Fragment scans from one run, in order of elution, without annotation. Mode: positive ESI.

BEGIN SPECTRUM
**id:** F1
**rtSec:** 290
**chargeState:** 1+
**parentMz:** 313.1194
(83.0292 52);
(174.9930 24);
(226.9778 6);
(231.0525 2);
(239.2299 4);
(253.1584 3);
(257.0142 100);
(283.0980 3);
(295.0746 8)
END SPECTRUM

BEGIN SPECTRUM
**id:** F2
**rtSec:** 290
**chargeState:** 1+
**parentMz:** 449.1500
(147.1165 11);
(165.0308 8);
(260.9921 81);
(298.1281 6);
(337.0233 28);
(353.1861 6);
(354.1905 40);
(355.1932 8);
(389.3401 5);
(391.1432 5);
(392.1462 19);
(393.0858 60);
(393.1422 3);
(403.3540 4);
(413.3405 11);
(430.3383 10);
(431.3503 11);
(449.1472 100)
END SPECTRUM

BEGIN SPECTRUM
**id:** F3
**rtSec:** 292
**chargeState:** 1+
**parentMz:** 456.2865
(128.9537 14);
(156.1376 20);
(320.3722 12);
(361.9263 17);
(371.1619 100);
(374.9407 20);
(405.8881 15);
(428.6682 14);
(437.3402 18);
(438.3498 17)
END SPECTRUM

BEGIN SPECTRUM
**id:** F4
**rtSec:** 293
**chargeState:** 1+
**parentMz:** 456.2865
(270.7407 14);
(305.0206 14);
(338.9301 12);
(371.1466 35);
(395.3260 25);
(396.0908 25);
(396.9888 20);
(398.9864 17);
(410.3280 17);
(412.4304 20);
(413.0719 19);
(415.1073 41);
(420.2684 28);
(429.9969 14);
(437.3001 48);
(438.3979 100);
(439.4280 70);
(445.0104 13)
END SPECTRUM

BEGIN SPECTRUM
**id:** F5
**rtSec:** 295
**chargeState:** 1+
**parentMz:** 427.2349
(185.0862 54);
(203.0577 11);
(269.1733 18);
(287.2501 5);
(297.2276 20);
(313.2106 3);
(315.1863 100);
(345.0237 6);
(366.8884 7);
(383.2741 4);
(391.3514 3);
(399.4847 3);
(409.2290 32);
(410.3844 23);
(418.3799 4)
END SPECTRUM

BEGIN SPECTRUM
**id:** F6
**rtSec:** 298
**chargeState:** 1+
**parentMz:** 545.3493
(96.0804 100);
(97.0837 31);
(101.9741 3);
(122.8965 3);
(123.9854 3);
(128.1181 3);
(157.9372 2);
(300.1048 3);
(345.1353 4);
(394.0898 4);
(395.1758 3);
(421.2013 3);
(527.3059 4)
END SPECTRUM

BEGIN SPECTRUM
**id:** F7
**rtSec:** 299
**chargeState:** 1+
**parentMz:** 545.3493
(321.2168 9);
(377.3591 10);
(385.1910 11);
(387.3548 14);
(392.7201 8);
(449.7810 29);
(463.2318 15);
(484.4778 21);
(485.3269 59);
(487.0395 43);
(489.1787 27);
(500.9394 15);
(509.2736 19);
(510.2692 13);
(526.5980 30);
(527.4529 100);
(528.5040 11);
(536.6574 16)
END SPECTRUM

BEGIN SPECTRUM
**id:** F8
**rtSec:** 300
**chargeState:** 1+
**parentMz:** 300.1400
(116.0924 8);
(123.0554 18);
(168.1411 25);
(174.0120 5);
(189.2163 9);
(189.9747 7);
(199.0768 7);
(229.0299 5);
(239.8998 10);
(241.1931 16);
(256.1577 17);
(257.1797 13);
(258.0923 8);
(258.9334 10);
(272.1706 10);
(282.1730 100);
(283.1708 50);
(288.1016 7)
END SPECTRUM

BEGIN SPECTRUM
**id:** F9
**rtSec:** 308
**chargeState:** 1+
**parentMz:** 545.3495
(267.1094 9);
(297.2725 16);
(345.1942 13);
(374.1005 15);
(387.4396 13);
(444.8036 11);
(471.2464 17);
(485.1055 85);
(487.1404 43);
(489.1326 50);
(501.2060 16);
(503.2173 19);
(509.4085 17);
(515.4771 13);
(526.4517 45);
(527.3596 100);
(528.4855 32);
(536.3663 16)
END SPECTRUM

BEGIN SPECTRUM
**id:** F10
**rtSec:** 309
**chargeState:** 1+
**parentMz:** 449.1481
(147.1168 5);
(260.9922 36);
(337.0233 58);
(393.0860 100);
(413.3402 4);
(431.3514 4);
(449.1478 45)
END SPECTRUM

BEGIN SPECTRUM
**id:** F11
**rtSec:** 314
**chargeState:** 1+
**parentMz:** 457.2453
(98.0963 4);
(112.8546 3);
(117.9451 3);
(131.1006 2);
(156.1380 100);
(157.1416 10);
(233.7600 3);
(258.2286 3);
(343.2609 8);
(372.1668 4);
(410.2684 6);
(421.3453 3);
(431.3179 3);
(438.3428 5);
(439.3565 15)
END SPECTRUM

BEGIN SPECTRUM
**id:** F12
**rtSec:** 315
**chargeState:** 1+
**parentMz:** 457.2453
(156.1340 30);
(157.1529 3);
(343.3108 10);
(345.0486 4);
(375.0279 4);
(389.9102 4);
(397.1423 8);
(398.2705 4);
(399.1126 12);
(410.3113 10);
(411.3188 8);
(413.3945 4);
(416.2009 14);
(421.3989 9);
(425.1967 4);
(438.4124 23);
(439.4484 100);
(440.3420 4)
END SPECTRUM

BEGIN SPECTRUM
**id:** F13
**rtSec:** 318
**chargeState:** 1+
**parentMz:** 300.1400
(127.1599 8);
(130.1696 11);
(152.1093 9);
(168.1042 14);
(200.2013 19);
(225.1363 11);
(238.7585 13);
(240.0714 44);
(241.0063 18);
(254.2292 9);
(255.1625 37);
(258.7952 63);
(263.3273 11);
(264.0354 14);
(265.0895 14);
(281.2245 25);
(282.2099 24);
(283.2488 100)
END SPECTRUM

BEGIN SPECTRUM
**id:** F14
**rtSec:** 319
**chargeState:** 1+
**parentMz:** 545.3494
(177.9427 40);
(261.2372 23);
(278.3046 34);
(313.2574 17);
(336.3438 14);
(447.8636 12);
(458.4174 24);
(461.1015 18);
(463.0005 33);
(478.3871 100);
(485.2323 52);
(486.7188 31);
(502.0321 18);
(504.2965 17);
(508.4653 25);
(513.3067 19);
(526.8835 24);
(527.6143 85)
END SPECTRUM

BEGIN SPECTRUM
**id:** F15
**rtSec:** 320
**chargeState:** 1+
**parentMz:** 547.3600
(97.9551 22);
(133.0855 100);
(214.1723 23);
(241.7475 23);
(280.2617 45);
(291.2300 46);
(291.8878 24);
(292.2348 41);
(293.8036 21);
(357.1483 33);
(371.1617 66);
(373.8363 23);
(438.6535 23);
(528.5155 69);
(533.5220 25)
END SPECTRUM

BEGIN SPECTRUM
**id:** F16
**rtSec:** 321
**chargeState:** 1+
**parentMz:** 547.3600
(280.2235 4);
(335.3404 4);
(371.1777 7);
(404.1381 7);
(487.1229 16);
(489.0562 10);
(498.7462 9);
(499.3647 3);
(501.4955 3);
(503.5941 4);
(511.9027 4);
(528.6254 32);
(529.4251 100);
(530.3329 96);
(536.4695 3);
(537.8853 6);
(538.6310 6);
(540.9047 6)
END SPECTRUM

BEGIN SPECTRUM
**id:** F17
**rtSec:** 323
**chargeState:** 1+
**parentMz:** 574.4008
(108.1013 13);
(110.9539 16);
(133.0860 100);
(175.1106 48);
(177.1113 26);
(198.1815 17);
(231.1742 48);
(252.2333 24);
(257.1899 23);
(275.2003 54);
(317.3607 12);
(317.3695 12)
END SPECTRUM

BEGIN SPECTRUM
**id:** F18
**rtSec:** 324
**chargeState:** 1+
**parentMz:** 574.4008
(363.2856 4);
(395.3670 2);
(420.2599 3);
(487.5380 3);
(488.3576 7);
(513.1348 5);
(514.2126 5);
(515.1997 7);
(516.2064 3);
(517.1598 3);
(529.2061 4);
(530.3095 4);
(537.3877 3);
(539.3812 3);
(555.4941 10);
(556.4232 43);
(557.3500 100);
(565.4413 8)
END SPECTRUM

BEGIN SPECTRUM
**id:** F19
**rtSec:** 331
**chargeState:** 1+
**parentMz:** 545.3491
(184.1045 19);
(209.0185 8);
(219.0275 11);
(253.2723 17);
(289.3013 17);
(349.4179 9);
(368.8640 8);
(370.9859 13);
(385.1733 18);
(427.1203 21);
(437.0905 10);
(486.2841 9);
(486.9780 23);
(487.9482 10);
(499.3395 9);
(501.5234 29);
(512.4812 17);
(526.9040 100)
END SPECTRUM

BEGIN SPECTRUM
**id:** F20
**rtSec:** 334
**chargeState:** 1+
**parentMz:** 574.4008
(291.1240 8);
(317.3859 9);
(455.3397 8);
(459.1317 7);
(481.0952 12);
(486.7772 8);
(487.4223 14);
(488.2938 23);
(489.1731 9);
(514.1827 22);
(515.2190 8);
(529.3845 7);
(537.5229 7);
(538.2588 8);
(555.4537 78);
(556.4741 100);
(557.3810 60);
(565.3730 17)
END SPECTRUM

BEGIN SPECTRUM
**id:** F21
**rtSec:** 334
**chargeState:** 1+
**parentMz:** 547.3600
(133.0861 100);
(182.1743 41);
(207.2044 39);
(225.9409 34);
(235.8920 34);
(241.8682 41);
(322.7126 38);
(367.9630 35);
(371.1548 76);
(375.2960 41);
(401.0852 43);
(407.4805 42);
(528.5158 73)
END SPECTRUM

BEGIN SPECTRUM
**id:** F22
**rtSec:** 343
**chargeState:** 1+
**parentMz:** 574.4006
(279.2258 6);
(308.3102 6);
(351.8912 7);
(366.6788 7);
(455.1320 7);
(460.3626 7);
(488.2815 16);
(511.3221 7);
(513.9055 13);
(515.1735 13);
(519.4843 9);
(525.1170 8);
(530.1559 9);
(539.1151 9);
(555.4100 25);
(556.3983 100);
(557.3234 48);
(565.3832 10)
END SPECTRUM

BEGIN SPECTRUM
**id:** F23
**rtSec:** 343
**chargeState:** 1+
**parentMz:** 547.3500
(122.9101 52);
(133.0862 100);
(168.2139 47);
(177.0887 49);
(236.8200 50);
(246.0786 48);
(384.1272 49);
(412.4105 56);
(525.2935 53)
END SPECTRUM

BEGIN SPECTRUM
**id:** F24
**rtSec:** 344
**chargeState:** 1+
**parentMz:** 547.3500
(371.1750 4);
(403.1122 3);
(431.1816 5);
(433.2869 3);
(437.2618 3);
(475.1508 6);
(487.2064 9);
(489.1869 6);
(503.2501 3);
(511.3293 7);
(512.4921 3);
(528.6907 16);
(529.4390 100);
(530.3848 88);
(538.1971 39);
(538.9892 8);
(545.7454 3);
(547.3567 27)
END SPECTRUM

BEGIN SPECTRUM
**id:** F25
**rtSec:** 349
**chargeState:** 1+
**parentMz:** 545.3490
(133.1779 10);
(184.1613 22);
(210.1006 9);
(227.1006 14);
(345.2103 15);
(373.2667 11);
(395.2660 21);
(429.4208 23);
(461.0078 21);
(470.3585 11);
(485.0117 21);
(488.7964 7);
(499.5413 21);
(509.3271 29);
(526.3819 42);
(527.4096 100);
(528.3361 15);
(529.2711 23)
END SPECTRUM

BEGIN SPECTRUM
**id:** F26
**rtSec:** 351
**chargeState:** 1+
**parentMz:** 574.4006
(133.0852 5);
(291.2966 6);
(318.2826 4);
(407.3594 4);
(443.4918 5);
(455.3567 15);
(457.2655 5);
(487.3453 14);
(488.2533 42);
(492.2032 7);
(502.6996 7);
(514.1833 14);
(515.4335 6);
(538.5782 9);
(555.5310 36);
(556.4036 100);
(557.3105 45);
(565.2677 10)
END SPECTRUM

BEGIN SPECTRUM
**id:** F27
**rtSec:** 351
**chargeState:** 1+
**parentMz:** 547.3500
(91.8930 53);
(133.0857 81);
(134.9563 59);
(157.0972 62);
(165.9992 69);
(240.0927 65);
(371.1590 94);
(375.1574 100);
(453.2484 68);
(456.2852 88);
(539.3431 74)
END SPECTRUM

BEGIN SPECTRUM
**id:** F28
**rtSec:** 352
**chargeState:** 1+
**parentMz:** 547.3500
(221.2293 2);
(280.3246 2);
(295.1985 3);
(371.1783 5);
(403.1403 3);
(407.2359 3);
(455.1646 5);
(475.1696 4);
(486.3826 3);
(487.2781 11);
(488.2498 4);
(511.3924 5);
(528.4266 15);
(529.3883 100);
(530.3636 84);
(531.0266 4);
(538.1477 32);
(539.0225 13)
END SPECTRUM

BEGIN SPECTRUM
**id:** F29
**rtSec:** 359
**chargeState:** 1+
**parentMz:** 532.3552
(375.1524 2);
(403.2872 3);
(431.1859 25);
(487.2309 100);
(487.8484 3);
(515.2933 75)
END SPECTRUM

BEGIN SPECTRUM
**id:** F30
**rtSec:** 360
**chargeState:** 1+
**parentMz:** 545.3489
(184.0197 8);
(186.1975 7);
(193.0603 5);
(357.1861 6);
(459.9396 8);
(485.3245 6);
(503.0759 15);
(509.4810 20);
(526.3263 100);
(527.4941 24);
(529.3392 13)
END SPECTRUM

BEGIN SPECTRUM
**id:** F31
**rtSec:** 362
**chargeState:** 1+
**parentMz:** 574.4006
(318.3409 11);
(432.2700 10);
(472.3109 11);
(473.3602 16);
(474.5083 8);
(480.7645 99);
(481.4360 35);
(487.4611 37);
(488.3855 100);
(528.4465 10);
(538.5072 10);
(539.4082 8);
(543.3549 8);
(555.5232 47);
(556.4628 49);
(557.2920 13);
(560.4311 11);
(565.4768 19)
END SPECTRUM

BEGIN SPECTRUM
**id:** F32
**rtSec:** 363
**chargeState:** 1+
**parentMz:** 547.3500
(195.1456 3);
(219.1056 7);
(320.3186 3);
(335.3821 3);
(336.1526 3);
(341.2594 6);
(360.1700 3);
(363.3470 4);
(431.2662 4);
(473.2029 4);
(487.3495 25);
(488.3470 19);
(493.5675 4);
(511.5977 6);
(528.6803 25);
(529.4641 100);
(530.4633 98);
(538.4016 22)
END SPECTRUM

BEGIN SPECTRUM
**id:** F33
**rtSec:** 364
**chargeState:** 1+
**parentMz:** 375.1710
(263.0465 46);
(319.1089 100);
(375.1718 60)
END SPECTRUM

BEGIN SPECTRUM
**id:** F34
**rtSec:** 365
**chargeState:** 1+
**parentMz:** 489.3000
(183.2053 2);
(192.7783 2);
(237.0909 2);
(318.6760 2);
(319.1102 6);
(320.1122 19);
(321.1154 16);
(355.3764 2);
(375.1649 12);
(376.1747 57);
(377.1777 100);
(433.2404 11)
END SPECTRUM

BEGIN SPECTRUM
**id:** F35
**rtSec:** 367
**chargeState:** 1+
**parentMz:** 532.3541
(319.1088 4);
(375.1716 100);
(431.2339 87);
(487.2966 32);
(532.3541 6)
END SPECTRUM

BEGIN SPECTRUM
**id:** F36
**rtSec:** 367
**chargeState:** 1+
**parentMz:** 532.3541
(431.2591 22);
(487.2999 100);
(515.4748 2)
END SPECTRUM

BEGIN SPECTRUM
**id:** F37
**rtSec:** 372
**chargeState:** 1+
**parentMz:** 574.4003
(104.1065 100);
(118.1608 28);
(203.0083 50);
(231.1370 30);
(268.8825 31);
(276.7163 27);
(340.3398 31);
(368.7424 30);
(371.1909 28);
(375.1573 49);
(393.1938 29);
(398.9852 32);
(455.1772 33);
(457.2340 80);
(484.7848 29);
(515.1685 47);
(518.8658 33);
(555.4431 52)
END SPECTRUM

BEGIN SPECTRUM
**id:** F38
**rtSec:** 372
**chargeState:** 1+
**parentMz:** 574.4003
(279.2162 8);
(457.4981 8);
(459.3718 11);
(481.0795 27);
(492.3734 12);
(502.3047 10);
(514.5056 24);
(515.3730 20);
(516.3605 67);
(519.3717 8);
(529.3607 8);
(537.4822 9);
(538.5104 12);
(539.4575 8);
(555.3947 61);
(556.4561 100);
(557.3839 15);
(565.6135 13)
END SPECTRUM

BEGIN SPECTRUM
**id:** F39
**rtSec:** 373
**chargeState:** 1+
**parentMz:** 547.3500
(280.3348 3);
(281.3119 2);
(371.1830 2);
(403.2654 3);
(404.2595 2);
(433.3522 3);
(487.4285 5);
(489.3212 7);
(490.2377 4);
(493.4451 3);
(495.6565 3);
(505.3882 2);
(511.3363 6);
(528.6516 20);
(529.4566 67);
(530.3837 100);
(537.5724 3);
(538.4023 5)
END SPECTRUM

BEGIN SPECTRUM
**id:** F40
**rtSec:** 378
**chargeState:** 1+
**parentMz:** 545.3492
(108.8782 3);
(113.8684 2);
(131.9450 3);
(157.2066 3);
(184.0730 100);
(185.0768 19);
(186.9075 3);
(249.7772 2);
(277.7637 3);
(314.1162 3);
(335.8576 3);
(345.1352 3);
(386.1909 3);
(428.8159 3);
(430.2941 3);
(480.2661 3);
(490.5570 3);
(545.3496 3)
END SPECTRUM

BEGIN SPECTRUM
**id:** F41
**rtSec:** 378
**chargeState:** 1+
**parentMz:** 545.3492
(179.1844 3);
(183.9767 92);
(185.1159 15);
(307.1590 5);
(345.2692 3);
(373.2682 4);
(387.2317 5);
(393.1204 5);
(407.2802 4);
(415.3465 5);
(447.3188 3);
(485.1684 13);
(489.1978 5);
(500.7550 4);
(509.3995 7);
(526.4629 46);
(527.3708 100);
(528.3286 15)
END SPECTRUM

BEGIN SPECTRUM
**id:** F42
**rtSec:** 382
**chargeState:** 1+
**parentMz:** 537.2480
(281.0907 11);
(282.0229 7);
(339.3493 8);
(361.2523 7);
(423.4094 6);
(437.0839 7);
(477.2778 15);
(479.0302 61);
(493.2738 6);
(500.3184 6);
(501.4249 15);
(503.1150 7);
(504.1966 21);
(518.3691 31);
(519.4569 100);
(520.1402 63);
(528.1093 42);
(528.9420 10)
END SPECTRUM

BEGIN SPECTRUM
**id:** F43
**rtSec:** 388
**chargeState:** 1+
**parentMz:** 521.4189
(104.1068 3);
(184.0732 100);
(185.0766 23);
(457.4037 6);
(467.3885 4);
(485.3987 4);
(503.3329 3);
(503.4088 3);
(521.4205 10)
END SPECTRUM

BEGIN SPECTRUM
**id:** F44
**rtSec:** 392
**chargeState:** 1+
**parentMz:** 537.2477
(239.2117 4);
(280.9862 10);
(282.0981 4);
(343.3934 6);
(379.2679 8);
(410.1330 3);
(428.6992 3);
(437.5106 3);
(477.3820 7);
(479.2475 100);
(501.4390 4);
(502.5975 3);
(504.1165 12);
(518.3467 8);
(519.3892 41);
(520.2601 34);
(528.2591 12);
(528.9238 4)
END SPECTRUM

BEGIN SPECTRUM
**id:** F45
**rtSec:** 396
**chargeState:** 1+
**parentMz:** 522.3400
(124.9718 2);
(184.0551 92);
(185.0439 36);
(186.0402 21);
(457.3599 11);
(458.3992 6);
(467.3853 8);
(468.4959 6);
(485.4123 16);
(486.4031 11);
(502.4300 4);
(503.3704 61);
(504.3345 100)
END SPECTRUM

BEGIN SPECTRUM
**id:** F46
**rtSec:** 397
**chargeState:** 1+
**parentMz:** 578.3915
(165.1872 3);
(265.3126 4);
(279.2883 3);
(394.3085 2);
(403.4257 3);
(519.1776 3);
(520.3452 100);
(523.3328 2);
(541.3626 5);
(542.4528 10);
(543.4683 2);
(559.4391 51);
(560.4316 40);
(561.4145 8);
(569.2422 4)
END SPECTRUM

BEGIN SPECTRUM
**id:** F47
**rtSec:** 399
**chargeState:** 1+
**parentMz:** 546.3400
(104.1066 39);
(105.1099 11);
(124.9997 2);
(184.0730 100);
(185.0766 29);
(186.0775 14);
(527.3315 6);
(528.3345 6);
(546.3455 11)
END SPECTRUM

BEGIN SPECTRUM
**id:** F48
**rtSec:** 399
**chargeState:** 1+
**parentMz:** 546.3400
(184.0717 24);
(185.0634 7);
(527.3214 100);
(528.3141 27)
END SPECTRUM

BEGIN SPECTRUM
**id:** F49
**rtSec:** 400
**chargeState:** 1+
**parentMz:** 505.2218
(361.4049 5);
(362.3802 7);
(363.2870 17);
(364.3036 12);
(376.3693 3);
(407.3833 10);
(444.5145 10);
(445.2870 100);
(446.3199 25);
(450.4887 5);
(451.4542 5);
(458.4723 5);
(467.3690 16);
(468.4084 37);
(469.4167 37);
(486.4322 71);
(487.4033 80);
(488.2993 24)
END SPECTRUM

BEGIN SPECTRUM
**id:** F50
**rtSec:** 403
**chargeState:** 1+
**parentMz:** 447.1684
(159.0479 8);
(177.0038 7);
(215.0923 15);
(216.1961 7);
(223.0158 21);
(241.0892 8);
(258.9827 30);
(271.1789 5);
(272.1760 10);
(279.0919 25);
(280.0984 12);
(335.0708 50);
(336.1274 50);
(391.0942 100);
(392.1011 47);
(411.4222 7);
(429.3671 11);
(430.3783 8)
END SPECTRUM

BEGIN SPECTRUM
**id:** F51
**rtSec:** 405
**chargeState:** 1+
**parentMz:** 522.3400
(104.1066 39);
(105.1099 11);
(184.0730 100);
(185.0766 34);
(186.0773 21);
(503.3320 4);
(504.3346 9);
(522.3450 18)
END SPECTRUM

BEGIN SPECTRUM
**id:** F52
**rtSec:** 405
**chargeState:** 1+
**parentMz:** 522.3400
(184.0539 26);
(185.0637 9);
(186.0364 2);
(503.3146 100);
(504.2595 40)
END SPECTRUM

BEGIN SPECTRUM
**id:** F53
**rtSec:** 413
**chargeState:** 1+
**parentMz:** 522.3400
(104.1067 45);
(105.1100 14);
(184.0732 100);
(185.0768 37);
(186.0775 25);
(504.3349 13);
(522.3453 27)
END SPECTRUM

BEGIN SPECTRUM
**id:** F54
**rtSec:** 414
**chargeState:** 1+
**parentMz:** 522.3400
(184.0532 29);
(185.0623 12);
(186.0673 5);
(502.4080 5);
(503.3768 64);
(504.3450 100)
END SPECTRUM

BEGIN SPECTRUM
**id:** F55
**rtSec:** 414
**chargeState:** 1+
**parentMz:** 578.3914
(147.0629 4);
(165.1465 5);
(211.1387 3);
(279.2707 3);
(349.4171 3);
(520.3177 100);
(521.0544 2);
(541.4186 5);
(542.5312 2);
(559.5794 21);
(560.4691 16)
END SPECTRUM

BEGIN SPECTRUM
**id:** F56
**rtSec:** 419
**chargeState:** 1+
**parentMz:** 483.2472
(104.1066 36);
(105.1100 3);
(146.9816 23);
(184.0730 90);
(185.0766 6);
(198.0884 2);
(258.1094 2);
(299.2578 2);
(337.2733 13);
(439.2223 4);
(464.3124 8);
(465.3176 4);
(483.2473 100)
END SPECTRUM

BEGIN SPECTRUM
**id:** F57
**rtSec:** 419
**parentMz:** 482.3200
(104.0768 11);
(146.9929 4);
(184.0119 25);
(283.1725 3);
(359.2663 3);
(439.2361 6);
(463.3589 3);
(464.3109 100);
(465.3360 32)
END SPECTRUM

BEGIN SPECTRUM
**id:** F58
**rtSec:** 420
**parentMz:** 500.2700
(377.2732 2);
(439.2122 100);
(439.8945 2);
(457.2262 93);
(482.2496 20)
END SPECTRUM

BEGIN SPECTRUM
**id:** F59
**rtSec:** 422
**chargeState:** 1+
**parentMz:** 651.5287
(163.1115 22);
(184.0729 4);
(219.1739 100);
(377.0915 4);
(433.1550 2);
(539.1941 13);
(595.2574 45);
(633.4053 3)
END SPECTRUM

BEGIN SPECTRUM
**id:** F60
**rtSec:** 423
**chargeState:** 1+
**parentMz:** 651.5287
(203.0999 3);
(219.1388 37);
(593.3809 4);
(595.2636 100);
(615.3421 2);
(633.5324 19);
(634.6416 2)
END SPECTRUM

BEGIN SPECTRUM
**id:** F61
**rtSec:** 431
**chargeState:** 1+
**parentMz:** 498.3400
(104.1066 6);
(184.0730 100);
(185.0766 38);
(186.0774 26);
(480.3330 3);
(498.3445 4)
END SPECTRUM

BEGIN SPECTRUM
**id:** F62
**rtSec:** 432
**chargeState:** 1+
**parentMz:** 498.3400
(184.0601 97);
(185.0513 33);
(186.0611 11);
(478.6921 6);
(479.3516 100);
(480.3504 64)
END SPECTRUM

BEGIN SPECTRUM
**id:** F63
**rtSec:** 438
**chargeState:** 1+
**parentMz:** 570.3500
(184.0551 17);
(371.2220 31);
(510.3168 10);
(511.2900 5);
(534.3192 2);
(552.3672 100);
(553.4516 81)
END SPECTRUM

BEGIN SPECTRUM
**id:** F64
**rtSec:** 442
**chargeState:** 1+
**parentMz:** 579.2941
(279.2227 4);
(301.1641 11);
(355.2024 4);
(358.3849 3);
(375.4199 4);
(376.3858 9);
(391.2244 3);
(434.4303 3);
(465.1560 53);
(467.0036 4);
(519.2773 6);
(521.3027 6);
(523.1658 16);
(524.4747 6);
(542.5120 32);
(543.5101 9);
(560.4816 100);
(561.4935 49)
END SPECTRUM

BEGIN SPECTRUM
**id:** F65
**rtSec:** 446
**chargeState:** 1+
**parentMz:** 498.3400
(104.1067 42);
(105.1100 13);
(184.0731 100);
(185.0767 34);
(186.0775 18);
(479.3317 5);
(480.3348 7);
(498.3448 18)
END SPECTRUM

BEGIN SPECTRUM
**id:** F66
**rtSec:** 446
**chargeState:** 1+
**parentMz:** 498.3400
(104.1361 6);
(105.1235 2);
(184.0860 25);
(185.0571 7);
(479.3586 100);
(480.2969 16)
END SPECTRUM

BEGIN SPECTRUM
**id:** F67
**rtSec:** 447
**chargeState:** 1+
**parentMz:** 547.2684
(184.1221 15);
(399.4364 12);
(417.4523 8);
(426.4419 2);
(433.3405 5);
(486.3072 4);
(487.2634 26);
(488.2589 5);
(528.4153 73);
(529.3829 100);
(530.3555 27);
(542.1254 3)
END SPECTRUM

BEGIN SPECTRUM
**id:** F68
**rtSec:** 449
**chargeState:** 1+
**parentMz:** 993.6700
(104.1067 68);
(105.1100 12);
(184.0731 100);
(185.0767 19);
(186.0774 7);
(258.1099 2);
(478.3298 9);
(479.3320 13);
(480.3347 8);
(496.3398 52);
(497.3429 77);
(498.3448 51)
END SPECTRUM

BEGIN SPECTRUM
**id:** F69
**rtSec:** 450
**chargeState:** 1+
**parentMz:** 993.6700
(478.3395 12);
(479.3334 16);
(480.3496 10);
(496.4183 74);
(497.3593 100);
(498.3148 60);
(510.3704 6);
(511.3466 7);
(512.3028 5);
(599.4831 21);
(600.4637 34);
(601.4235 28);
(934.7570 2)
END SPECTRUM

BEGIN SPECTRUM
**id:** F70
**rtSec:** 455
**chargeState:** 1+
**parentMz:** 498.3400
(104.1066 41);
(105.1100 13);
(184.0730 100);
(185.0766 37);
(186.0773 23);
(315.2799 2);
(479.3327 3);
(480.3344 8);
(498.3450 13)
END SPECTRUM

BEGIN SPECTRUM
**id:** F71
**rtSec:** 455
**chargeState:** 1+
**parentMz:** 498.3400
(104.1156 8);
(105.1414 3);
(184.0762 32);
(185.0440 12);
(186.1016 4);
(478.5279 4);
(479.4122 100);
(480.3683 64)
END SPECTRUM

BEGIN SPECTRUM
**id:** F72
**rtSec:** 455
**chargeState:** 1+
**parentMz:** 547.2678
(184.0591 26);
(185.0626 3);
(252.1108 3);
(403.3967 2);
(417.3843 2);
(433.4686 5);
(437.2917 3);
(486.2143 2);
(487.3355 14);
(488.4021 3);
(489.4016 2);
(491.1211 37);
(495.9185 4);
(511.5711 4);
(528.3948 85);
(529.4157 100);
(530.3583 29)
END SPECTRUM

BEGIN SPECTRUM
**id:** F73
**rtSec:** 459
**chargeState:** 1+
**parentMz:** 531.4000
(104.1066 43);
(105.1100 13);
(184.0730 100);
(185.0766 33);
(186.0774 20);
(512.3907 5);
(513.3938 10);
(531.4044 22)
END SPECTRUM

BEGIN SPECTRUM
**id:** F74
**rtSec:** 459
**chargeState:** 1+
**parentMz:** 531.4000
(184.0434 26);
(185.0928 9);
(186.0697 4);
(512.3967 100);
(513.3874 56)
END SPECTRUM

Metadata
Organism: Homo sapiens
Mass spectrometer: LTQ Velos ETD
Preparation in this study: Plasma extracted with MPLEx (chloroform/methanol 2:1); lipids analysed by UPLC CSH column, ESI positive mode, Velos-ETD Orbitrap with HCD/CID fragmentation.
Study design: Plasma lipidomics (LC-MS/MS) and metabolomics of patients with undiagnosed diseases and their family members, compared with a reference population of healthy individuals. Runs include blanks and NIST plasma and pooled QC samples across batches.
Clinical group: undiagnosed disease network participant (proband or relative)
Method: LC-MS/MS lipidomics, positive mode
Material: blood plasma
Study: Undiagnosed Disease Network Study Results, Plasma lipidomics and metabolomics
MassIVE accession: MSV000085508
